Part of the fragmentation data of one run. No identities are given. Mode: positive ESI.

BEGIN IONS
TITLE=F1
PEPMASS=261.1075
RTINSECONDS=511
125.0952 33
135.5157 10
261.1105 100
END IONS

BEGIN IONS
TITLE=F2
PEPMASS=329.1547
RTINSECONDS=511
98.0589 20
101.0664 15
139.0372 20
139.1125 18
155.1026 13
163.0619 27
177.1627 11
181.0764 5
183.0607 6
191.1066 20
269.2444 22
270.2730 14
274.1180 13
327.0748 10
329.1519 100
END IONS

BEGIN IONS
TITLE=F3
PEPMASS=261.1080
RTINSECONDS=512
169.0949 36
179.1254 89
217.8969 100
225.1477 78
END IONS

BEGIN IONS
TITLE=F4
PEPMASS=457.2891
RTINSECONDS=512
93.0684 18
147.1169 10
169.0870 16
225.0660 13
229.1592 11
237.1210 12
241.1100 10
243.2121 9
255.1208 13
291.1028 8
333.2047 8
353.2092 11
371.2205 7
383.2921 10
415.2658 12
420.3363 16
438.2711 9
438.4115 9
439.3673 16
443.3649 11
455.2281 5
457.2922 100
END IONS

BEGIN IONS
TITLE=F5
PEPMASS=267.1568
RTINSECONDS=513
180.1416 11
191.1004 13
249.1605 12
267.1529 100
END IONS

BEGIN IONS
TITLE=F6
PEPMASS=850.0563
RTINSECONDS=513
81.0609 6
133.0774 8
205.0763 10
209.1184 8
226.1129 6
233.1177 7
246.9165 10
248.9317 7
311.1028 7
317.9408 12
321.2247 6
337.1753 7
343.2013 7
347.9681 6
355.0026 6
366.9634 6
377.2072 8
387.2193 9
433.2379 8
441.0450 8
451.9607 8
453.3570 8
493.3461 7
542.4184 7
562.3564 6
563.9641 9
610.4057 6
635.9653 9
675.9774 16
807.9037 8
808.0040 100
808.9551 7
809.0117 13
847.5831 7
847.6349 7
850.0484 33
END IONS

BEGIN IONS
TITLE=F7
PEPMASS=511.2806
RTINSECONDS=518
116.0641 19
142.9375 100
177.1058 12
195.1314 26
281.1099 7
282.1520 20
285.2076 6
296.2980 14
431.3897 16
446.4037 17
450.3292 11
473.0400 18
475.2722 10
492.4365 14
493.3742 14
508.4085 5
END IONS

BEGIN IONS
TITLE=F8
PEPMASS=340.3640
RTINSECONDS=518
111.1203 4
124.0841 3
154.1005 4
163.0795 3
165.1213 3
176.1082 4
198.1934 2
210.0840 5
211.1690 2
239.1460 4
241.0775 4
264.1720 2
281.1743 2
281.2482 3
284.2946 3
287.1129 3
303.3188 2
304.1967 1
312.3068 2
321.3254 2
321.3677 1
322.3166 2
338.1219 3
338.3558 11
340.3641 100
END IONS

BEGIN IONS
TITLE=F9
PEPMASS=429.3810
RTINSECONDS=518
95.0894 7
97.8768 1
147.0810 3
157.1004 5
165.9947 2
175.1142 14
176.1172 4
189.1769 8
191.1405 2
215.1780 5
226.2156 4
235.2479 5
243.2217 4
253.1830 5
253.2134 6
275.2927 6
281.1538 4
282.1811 3
308.2203 5
313.2797 1
315.2683 3
324.3279 6
337.2937 5
393.3306 4
393.3609 2
411.3667 12
412.3677 7
426.3350 3
427.2577 4
427.3116 13
427.3574 4
429.3769 100
END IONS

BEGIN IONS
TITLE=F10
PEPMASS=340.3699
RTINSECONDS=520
97.1035 66
109.0573 40
163.0785 96
193.2136 46
203.0926 100
247.1333 41
255.2782 73
321.2394 43
322.2616 26
338.3656 44
338.7197 17
END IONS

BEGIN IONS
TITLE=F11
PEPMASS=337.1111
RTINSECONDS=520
93.0709 25
95.0918 100
97.0987 20
124.0705 16
185.1478 29
195.2132 16
221.1244 17
223.0628 15
249.2232 20
257.1566 33
260.2112 35
297.3148 9
303.2949 11
303.3316 24
320.2112 6
321.3287 23
335.2228 41
337.1071 68
END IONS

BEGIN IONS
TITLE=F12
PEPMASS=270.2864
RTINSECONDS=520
123.1194 86
137.0885 83
157.1012 64
165.1422 86
233.1087 75
251.1806 100
251.2282 56
253.1821 62
END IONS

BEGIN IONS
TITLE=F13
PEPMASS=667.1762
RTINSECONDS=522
117.0890 43
163.1279 12
175.1262 37
199.0977 13
213.1422 15
213.1686 12
215.0836 14
227.0130 20
239.0867 33
262.1912 13
280.8226 12
285.0036 15
291.2307 15
299.0443 18
299.0728 19
314.2250 12
339.3291 31
340.3239 12
340.3536 14
341.0322 16
355.0710 29
356.0578 17
359.0258 55
359.0658 16
360.0391 19
361.0107 11
378.0132 12
418.9620 11
429.0968 100
430.0865 48
445.0930 14
447.0903 24
448.0860 16
485.4068 13
588.4653 13
664.5774 18
END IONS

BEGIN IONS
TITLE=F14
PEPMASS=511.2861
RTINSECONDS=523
109.0955 18
117.1123 7
123.0737 26
142.9307 100
143.1082 32
143.9454 25
144.9318 25
155.1158 20
171.1312 29
175.1387 18
183.9515 31
193.1630 18
233.1770 23
234.2029 14
251.0733 9
251.1753 17
268.2584 12
299.0513 19
312.2532 14
315.2466 32
319.2339 12
333.0166 5
367.2603 18
448.3098 20
453.3545 19
490.4153 23
491.3806 12
493.3287 27
493.3944 4
496.4964 17
509.4280 28
511.2860 64
END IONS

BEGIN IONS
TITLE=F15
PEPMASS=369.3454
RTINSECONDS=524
92.0515 19
95.0782 10
109.0965 19
111.1018 4
133.1109 10
141.1040 9
145.0978 26
147.1024 11
161.1135 10
161.1318 11
163.1464 9
165.1606 19
173.1478 13
175.1242 11
179.1768 8
187.1500 8
203.1626 8
219.1859 11
229.1418 9
238.1541 9
243.2050 13
256.2306 8
257.2262 10
259.2407 5
262.0982 7
283.2539 6
283.2849 14
303.2921 12
305.1263 5
331.1905 9
353.2009 7
355.0671 7
367.3270 44
367.3865 11
367.4308 15
369.3435 100
END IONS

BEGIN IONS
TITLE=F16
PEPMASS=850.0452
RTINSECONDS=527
227.9277 5
228.9080 4
299.9259 3
319.9234 4
348.9669 3
451.9517 3
543.9676 7
563.9703 8
675.9863 7
808.0000 100
809.0057 21
847.6298 3
850.0463 35
END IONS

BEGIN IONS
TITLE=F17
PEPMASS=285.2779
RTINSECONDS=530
97.0623 16
99.0757 11
176.1025 14
191.1483 9
194.1575 22
199.1626 11
209.1154 12
219.1443 15
227.1255 11
227.1733 9
237.2140 13
246.1608 8
257.2495 100
259.2524 13
266.2483 12
269.1761 12
285.2812 82
END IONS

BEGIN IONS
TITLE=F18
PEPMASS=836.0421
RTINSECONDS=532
87.0401 23
97.1043 23
101.0910 22
115.1078 18
117.0822 22
175.1273 18
180.0645 18
183.1102 16
203.1585 33
232.1988 16
241.2026 25
242.1418 17
243.1538 21
249.1967 19
252.1704 20
275.1109 16
283.2590 29
284.2741 22
320.1467 16
374.2629 20
403.4222 23
429.2852 20
474.9582 18
499.3453 18
524.5084 17
533.3385 17
543.4529 22
616.5470 16
676.0491 24
807.9922 39
808.0219 32
808.0941 18
808.9598 17
832.5872 21
833.5783 22
836.0359 100
END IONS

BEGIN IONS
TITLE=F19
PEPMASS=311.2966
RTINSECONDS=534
95.0801 23
97.1061 29
105.0775 36
124.0938 18
139.1157 19
151.1222 11
157.0849 24
165.1201 19
167.1485 33
169.1204 30
183.0672 6
193.1156 27
197.1340 20
205.1980 5
211.2083 24
214.1820 18
247.2496 56
265.2477 59
266.2616 47
274.2497 15
275.2035 13
293.2068 16
294.2850 17
311.2978 100
END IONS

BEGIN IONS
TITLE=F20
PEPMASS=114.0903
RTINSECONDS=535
113.0712 20
114.0531 13
114.0922 100
114.3181 4
END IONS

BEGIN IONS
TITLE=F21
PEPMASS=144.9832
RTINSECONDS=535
121.9640 100
144.9798 70
END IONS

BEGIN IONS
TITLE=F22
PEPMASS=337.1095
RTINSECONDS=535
123.1147 100
124.0820 67
133.0831 74
169.0840 99
175.1405 19
179.1096 40
194.1231 42
282.2812 52
296.0965 57
299.0733 44
END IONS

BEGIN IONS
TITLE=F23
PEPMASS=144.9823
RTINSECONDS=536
121.9682 77
122.0128 4
144.9783 100
END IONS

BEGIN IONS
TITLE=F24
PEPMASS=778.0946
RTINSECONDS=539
87.0489 20
103.0577 27
115.0681 15
146.1193 33
216.9742 22
225.9420 16
227.2112 24
233.1931 20
234.9665 18
245.9373 23
246.9198 41
258.1970 15
265.1553 17
289.1865 17
291.2105 16
309.3032 28
317.9660 21
320.2247 17
333.2402 18
338.2294 19
348.9759 16
349.2541 25
449.9465 16
465.3543 18
505.3739 23
517.5169 18
523.4276 15
543.4009 25
561.9744 20
579.9537 17
694.0055 100
695.0001 29
695.9727 18
736.0278 24
736.0557 30
736.1013 18
END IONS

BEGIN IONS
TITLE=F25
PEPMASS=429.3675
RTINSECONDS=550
165.0883 21
214.1611 18
219.1386 26
233.1484 17
239.0758 26
253.1850 23
281.2445 14
323.2196 27
399.2664 10
410.3154 10
427.2925 19
427.3390 23
427.3997 20
429.3719 100
END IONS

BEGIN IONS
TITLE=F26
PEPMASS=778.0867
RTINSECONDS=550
114.0888 12
117.0915 24
133.1043 13
141.1613 12
171.1362 15
175.0882 14
175.1335 13
200.1695 27
225.0004 20
227.2017 14
233.1771 19
255.1516 14
257.1267 14
293.2314 13
295.2585 11
301.7027 15
315.9583 12
317.9382 31
357.9459 16
367.2615 12
411.3452 13
429.9406 20
439.1969 14
449.9563 14
495.2867 22
496.2848 17
561.9534 17
565.4735 14
608.4146 11
663.4606 17
664.4584 16
693.9863 100
736.0459 34
737.0193 16
761.5981 11
774.5718 12
END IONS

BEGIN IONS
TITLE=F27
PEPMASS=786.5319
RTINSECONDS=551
101.0607 7
101.0930 4
115.0747 5
122.0954 4
123.0955 6
124.0877 100
125.0845 10
157.1220 3
173.1185 5
215.1622 9
217.1417 4
233.1729 4
251.0522 4
295.1044 4
305.1595 5
327.0776 10
328.0794 5
383.1353 16
413.3871 4
439.1979 12
440.2158 4
495.2582 27
496.2653 5
551.3247 17
552.3254 9
607.3862 24
608.3885 10
609.3899 4
663.4501 50
664.4496 22
665.4142 4
665.4583 7
783.5444 8
784.5424 5
784.5974 4
786.5260 12
END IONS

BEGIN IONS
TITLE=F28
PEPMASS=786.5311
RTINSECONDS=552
89.0617 4
101.0600 3
108.0925 3
123.1006 5
124.0875 100
125.0858 5
126.0913 4
175.1362 5
200.1194 3
227.2044 5
229.1521 4
291.2200 5
307.1133 3
327.0807 5
383.1387 11
439.2085 15
440.2179 3
495.2658 31
496.2648 5
551.3245 15
552.3276 4
607.3917 16
608.3934 9
609.4199 4
663.4475 42
664.4664 21
665.4493 4
782.6573 4
783.5542 4
784.5754 6
END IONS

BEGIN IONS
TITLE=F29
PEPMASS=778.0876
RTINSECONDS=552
117.0820 24
133.0862 42
171.1362 22
173.1486 21
175.1294 30
182.1254 22
187.1441 28
227.9046 23
233.1459 28
233.1711 25
237.1866 28
254.9820 25
267.2386 46
277.9397 25
283.2590 20
295.2523 34
297.2779 19
301.2164 19
309.2740 23
313.2672 24
349.2413 27
359.1915 20
360.9252 26
383.1398 25
384.1393 19
439.2080 27
495.2778 39
533.3346 22
551.3343 30
561.9687 19
663.4579 51
663.5103 22
665.4075 20
693.9897 100
736.0674 27
778.0793 27
END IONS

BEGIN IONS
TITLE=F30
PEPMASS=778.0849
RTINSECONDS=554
115.0716 15
117.0930 11
157.1216 8
174.1541 8
175.1376 9
204.1525 12
225.9292 8
227.1695 11
243.9340 10
250.1854 9
267.2332 22
273.1838 7
295.2625 8
303.2509 10
309.1476 7
309.2794 20
311.2684 12
315.1969 9
326.9862 8
383.1417 9
409.9453 9
429.9510 9
437.3424 8
449.9611 23
462.3548 7
493.2770 7
496.2685 7
497.3288 12
579.9901 8
607.4008 11
663.4501 28
693.9917 100
694.9941 14
736.0175 13
737.0347 8
778.0901 35
END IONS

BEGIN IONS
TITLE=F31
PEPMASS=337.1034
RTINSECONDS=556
100.0470 13
114.0922 16
189.1262 12
293.2250 15
303.1189 13
319.2255 14
335.1493 9
337.1066 100
END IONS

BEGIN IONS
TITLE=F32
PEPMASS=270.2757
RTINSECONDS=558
99.0430 13
113.0585 20
115.0768 25
123.0891 19
139.0754 21
152.1161 15
193.1092 20
213.1418 25
225.0707 15
233.1945 14
251.1898 15
253.1396 34
253.1795 16
270.2791 100
END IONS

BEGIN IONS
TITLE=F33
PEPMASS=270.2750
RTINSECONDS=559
111.0400 11
139.1035 3
154.0925 10
159.1097 16
175.1108 9
193.0809 12
193.1246 12
225.1788 11
239.1984 10
251.1570 15
251.1996 9
253.1418 13
270.2787 100
END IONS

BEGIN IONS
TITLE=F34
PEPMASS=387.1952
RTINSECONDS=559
95.0464 18
98.9830 16
101.0592 12
137.0963 13
209.1811 11
239.1047 16
311.2209 12
329.0107 11
329.1476 10
335.1505 9
349.2056 10
368.1913 9
369.2364 11
370.0915 10
385.1775 15
385.2547 18
387.1974 100
END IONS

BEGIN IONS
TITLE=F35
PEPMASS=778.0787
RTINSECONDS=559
99.0437 12
117.0845 12
173.1421 7
223.9361 12
227.0013 7
227.2068 9
234.9580 8
236.9586 10
245.1484 7
245.9357 19
247.9003 10
255.2319 8
261.1708 8
267.2354 12
270.2406 10
309.2687 9
311.2204 8
331.2643 9
337.9424 9
338.9435 12
358.9814 9
384.8885 9
400.3194 8
429.9337 7
476.2851 9
505.5033 7
561.9647 10
568.4031 9
607.3873 12
608.4035 8
693.9939 100
694.9749 16
736.0289 37
737.0477 8
774.6368 11
778.0865 27
END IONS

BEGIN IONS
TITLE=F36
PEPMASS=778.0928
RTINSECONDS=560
117.0888 24
125.0595 10
149.1319 11
157.1218 12
175.1233 12
191.1329 13
209.0800 11
217.1990 10
227.1807 12
228.9136 19
231.1481 9
268.2349 10
295.2639 9
306.0993 10
317.9437 22
327.9750 26
349.2589 15
357.9540 11
358.9440 10
369.3925 10
440.2036 10
469.9652 10
489.4581 10
513.9490 10
541.9696 16
554.3262 10
561.9564 10
582.9462 10
663.4498 13
693.9875 100
694.9940 23
695.9952 25
717.6348 10
737.0373 11
774.5792 14
778.1014 39
END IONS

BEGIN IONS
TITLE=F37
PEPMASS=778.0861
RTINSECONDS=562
79.0524 15
94.0628 10
99.0797 19
115.0763 11
115.1067 10
173.1549 7
211.1674 8
233.1742 31
265.0188 10
267.2405 10
271.1826 8
288.0013 10
312.2438 7
317.9384 10
338.9178 8
367.9878 10
412.9372 8
429.9726 12
431.3407 8
469.9727 14
521.9576 17
530.4810 10
541.9833 11
561.9847 10
664.4371 7
664.5015 10
665.4422 10
693.9896 100
694.4949 14
695.0000 22
714.4744 9
736.0527 31
737.0727 12
763.4876 8
774.5887 8
778.0788 28
END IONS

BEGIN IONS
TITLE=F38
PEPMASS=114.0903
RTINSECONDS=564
113.0718 9
113.0873 11
114.0914 100
114.2290 4
114.3286 4
END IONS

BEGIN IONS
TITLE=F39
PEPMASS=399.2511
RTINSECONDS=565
102.0979 80
169.0873 52
199.0729 24
263.2290 14
276.1582 54
299.1429 43
338.3358 61
396.4139 100
397.1714 49
397.3042 33
397.3432 38
397.4089 73
END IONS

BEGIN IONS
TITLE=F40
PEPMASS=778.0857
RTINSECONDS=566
88.1081 21
139.1051 11
154.9981 12
169.1919 16
175.1315 12
179.1800 12
233.1727 12
234.1765 12
310.2844 11
317.9424 20
318.9411 11
323.2967 17
337.9480 12
367.2267 14
369.2457 17
413.2621 13
429.9420 26
439.9910 12
459.9984 12
465.3456 13
469.2635 12
509.3483 13
521.9370 13
561.9717 24
563.0060 14
564.9426 11
635.5090 13
676.9696 14
693.9851 100
694.9757 14
695.0120 11
736.0365 55
737.0354 16
774.5746 15
774.6327 12
778.0800 78
END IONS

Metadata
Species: Homo sapiens
Instrument: maXis
Preparation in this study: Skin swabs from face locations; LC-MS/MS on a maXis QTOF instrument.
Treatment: Colgate facial cleanser
Time: day 1, 4 hours after first use
Material: facial skin swab
Project: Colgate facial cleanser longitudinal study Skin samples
